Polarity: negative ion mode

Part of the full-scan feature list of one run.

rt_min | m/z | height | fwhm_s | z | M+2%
5.30 | 532.055 | 4.9e1 | 3 | - | -
5.30 | 170.832 | 3.1e1 | 16 | - | -
5.30 | 504.058 | 2.7e1 | 4 | - | -
5.30 | 530.092 | 1.7e1 | 4 | - | -
5.30 | 789.243 | 1.5e1 | 4 | - | -
5.31 | 576.999 | 3.4e1 | 5 | - | -
5.31 | 518.020 | 2.9e1 | 4 | - | -
5.32 | 678.145 | 3.8e1 | 5 | - | -
5.32 | 414.085 | 3.7e1 | 3 | - | -
5.32 | 492.098 | 2.6e1 | 4 | - | -
5.33 | 781.293 | 9.9e1 | 5 | 1 | -
5.33 | 807.315 | 5.6e1 | 6 | - | -
5.33 | 805.257 | 1.8e1 | 3 | - | -
5.34 | 764.288 | 1.9e1 | 5 | - | -
5.34 | 419.134 | 5.2e1 | 5 | - | -
5.35 | 777.330 | 1.2e2 | 5 | - | -
5.35 | 874.241 | 3.3e1 | 5 | - | -
5.35 | 760.261 | 2.5e1 | 7 | - | -
5.35 | 901.282 | 2.5e1 | 5 | - | -
5.35 | 579.332 | 1.6e1 | 5 | - | -
5.36 | 798.300 | 1.7e1 | 3 | - | -
5.37 | 823.318 | 6.9e1 | 5 | 1 | -
5.37 | 372.043 | 2.9e1 | 2 | - | -
5.37 | 704.260 | 2.8e1 | 6 | - | -
5.37 | 793.318 | 2.5e1 | 2 | - | -
5.37 | 909.304 | 1.7e1 | 4 | - | -
5.39 | 638.160 | 3.8e1 | 6 | - | -
5.40 | 759.249 | 4.1e1 | 10 | - | -
5.40 | 678.127 | 3.2e1 | 7 | - | -
5.40 | 887.297 | 3.1e1 | 7 | - | -
5.40 | 577.310 | 1.6e1 | 8 | - | -
5.41 | 179.108 | 7.5e1 | 5 | - | -
5.41 | 484.061 | 6.6e1 | 4 | - | -
5.41 | 439.065 | 2.3e1 | 5 | - | -
5.41 | 455.105 | 1.4e1 | 3 | - | -
5.42 | 693.078 | 7.7e1 | 5 | - | -
5.42 | 372.050 | 2.3e1 | 2 | - | -
5.42 | 247.059 | 1.9e1 | 4 | - | -
5.42 | 728.032 | 1.7e1 | 5 | - | -
5.43 | 699.089 | 4.5e1 | 4 | - | -
5.43 | 613.150 | 4.4e1 | 5 | - | -
5.43 | 349.094 | 3.8e1 | 5 | - | -
5.43 | 1030.230 | 2.2e1 | 3 | - | -
5.43 | 716.023 | 2.1e1 | 4 | - | -
5.43 | 295.080 | 2.1e1 | 3 | - | -
5.43 | 307.078 | 2.0e1 | 3 | - | -
5.43 | 805.276 | 1.5e1 | 4 | - | -
5.44 | 690.088 | 1.0e2 | 5 | - | -
5.44 | 692.090 | 5.7e1 | 5 | - | -
5.44 | 137.008 | 4.1e1 | 36 | - | -
5.44 | 726.065 | 3.0e1 | 4 | - | -
5.44 | 133.013 | 2.5e1 | 11 | - | -
5.44 | 709.103 | 2.4e1 | 6 | - | -
5.44 | 707.134 | 2.3e1 | 2 | - | -
5.44 | 639.150 | 1.4e1 | 6 | - | -
5.45 | 223.061 | 9.6e1 | 5 | - | -
5.45 | 367.103 | 4.5e1 | 4 | - | -
5.45 | 1236.262 | 3.5e1 | 3 | 1 | -
5.45 | 349.087 | 3.2e1 | 4 | - | -
5.45 | 695.080 | 2.9e1 | 4 | - | -
5.45 | 732.087 | 3.1e1 | 5 | - | -
5.45 | 115.921 | 1.4e1 | 3 | - | -
5.46 | 599.241 | 3.2e1 | 5 | - | -
5.46 | 901.287 | 2.8e1 | 6 | - | -
5.46 | 727.209 | 1.6e1 | 5 | - | -
5.46 | 174.831 | 1.5e1 | 6 | - | -
5.47 | 681.367 | 7.7e1 | 5 | - | -
5.47 | 683.373 | 3.0e1 | 3 | - | -
5.47 | 837.306 | 2.1e1 | 4 | - | -
5.47 | 713.244 | 1.9e1 | 5 | - | -
5.48 | 480.094 | 3.4e1 | 7 | - | -
5.48 | 519.308 | 2.9e1 | 7 | - | -
5.48 | 621.347 | 1.7e1 | 8 | - | -
5.48 | 660.266 | 1.6e1 | 4 | - | -
5.50 | 537.319 | 2.4e1 | 10 | - | -
5.50 | 387.148 | 2.3e1 | 6 | - | -
5.50 | 761.266 | 2.1e1 | 8 | - | -
5.51 | 579.333 | 2.0e1 | 10 | - | -
5.51 | 679.144 | 1.7e1 | 3 | - | -
5.51 | 678.123 | 2.0e1 | 5 | - | -
5.52 | 179.109 | 1.7e1 | 3 | - | -
5.53 | 122.061 | 1.6e1 | 5 | - | -
5.54 | 851.295 | 2.4e1 | 9 | - | -
5.54 | 543.165 | 2.0e1 | 5 | - | -
5.54 | 301.125 | 2.0e1 | 4 | - | -
5.54 | 675.237 | 1.5e1 | 4 | - | -
5.54 | 805.292 | 1.4e1 | 4 | - | -
5.55 | 479.080 | 2.3e1 | 4 | - | -
5.55 | 869.281 | 2.2e1 | 5 | - | -
5.55 | 826.333 | 1.6e1 | 6 | - | -
5.56 | 758.244 | 3.8e1 | 8 | - | -
5.56 | 887.313 | 1.8e1 | 4 | - | -
5.57 | 535.307 | 7.9e1 | 15 | 1 | -
5.58 | 490.087 | 9.8e1 | 6 | - | -
5.59 | 537.318 | 2.6e1 | 2 | - | -
5.59 | 769.374 | 1.7e1 | 5 | - | -
5.59 | 807.277 | 1.6e1 | 3 | - | -
5.60 | 757.234 | 1.0e2 | 4 | - | -
5.60 | 677.132 | 5.6e1 | 12 | - | -
5.60 | 479.101 | 1.8e1 | 4 | - | -
